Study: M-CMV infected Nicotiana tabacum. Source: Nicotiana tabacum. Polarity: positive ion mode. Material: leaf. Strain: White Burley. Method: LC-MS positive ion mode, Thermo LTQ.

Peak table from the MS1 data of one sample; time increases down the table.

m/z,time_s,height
523.4,254,1.7e4
250.1,254,5.2e4
390.2,254,3.9e4
187.1,254,2.8e4
255.2,254,2.6e4
446.2,254,1.5e4
327.4,254,1.2e4
309.2,255,4.7e4
389.2,255,1.8e4
744.2,255,1.1e4
326.3,255,1.1e4
260.1,255,2.5e4
408.4,255,1.6e4
483.3,255,1.5e4
291.3,255,1.5e4
836.8,255,1.3e4
238.2,256,2.5e4
375.3,256,1.6e4
370.3,256,1.3e4
411.4,256,1.2e4
549.2,256,5.3e4
362.2,256,1.7e4
554.4,256,1.7e4
489.5,256,1.3e4
484.3,256,1.2e4
406.3,257,1.8e4
237.2,257,1.5e4
367.4,257,1.3e4
954.5,257,3.8e4
433.4,257,3.4e4
115.0,257,1.7e4
512.4,257,1.4e4
418.4,257,1.2e4
268.1,257,2.7e4
807.5,257,2.3e4
492.4,257,1.6e4
444.5,258,1.1e4
317.5,258,1.8e4
296.0,259,1.7e4
178.1,259,1.3e4
388.2,259,2.0e4
283.2,259,1.3e4
390.3,260,3.2e4
208.2,260,2.7e4
395.3,260,2.2e4
406.4,260,2.2e4
413.5,260,2.1e4
226.1,260,2.0e4
389.3,260,2.0e4
392.2,260,1.8e4
148.1,260,1.7e4
520.2,260,1.5e4
282.2,260,1.1e4
405.3,260,3.5e4
334.4,260,2.6e4
404.3,260,1.6e4
442.5,260,1.1e4
337.3,260,1.1e4
493.4,260,4.2e4
286.3,260,2.4e4
300.3,260,2.0e4
382.4,260,1.8e4
265.3,260,1.5e4
315.3,260,1.5e4
335.4,260,1.4e4
381.4,261,2.6e4
127.1,261,1.4e4
420.4,261,1.4e4
103.1,261,1.3e4
285.3,261,1.2e4
352.2,261,2.9e4
331.3,261,2.3e4
330.3,261,1.7e4
312.3,261,1.3e4
376.4,261,1.2e4
453.4,261,1.2e4
332.3,261,1.1e4
579.2,261,1.1e4
357.4,262,4.3e4
116.0,262,2.9e4
107.0,262,1.4e4
378.3,262,1.3e4
371.4,262,2.2e4
377.3,262,2.1e4
752.3,263,1.2e4
440.4,263,1.1e4
220.1,263,5.0e4
225.2,263,1.9e4
222.1,263,1.4e4
412.5,263,1.1e4
445.3,264,1.2e4
428.5,264,1.2e4
86.3,264,2.3e4
129.1,265,1.9e4
385.4,265,1.3e4
288.1,265,1.7e4
386.4,265,1.7e4
387.4,265,1.6e4
92.1,265,1.3e4
415.4,265,1.1e4
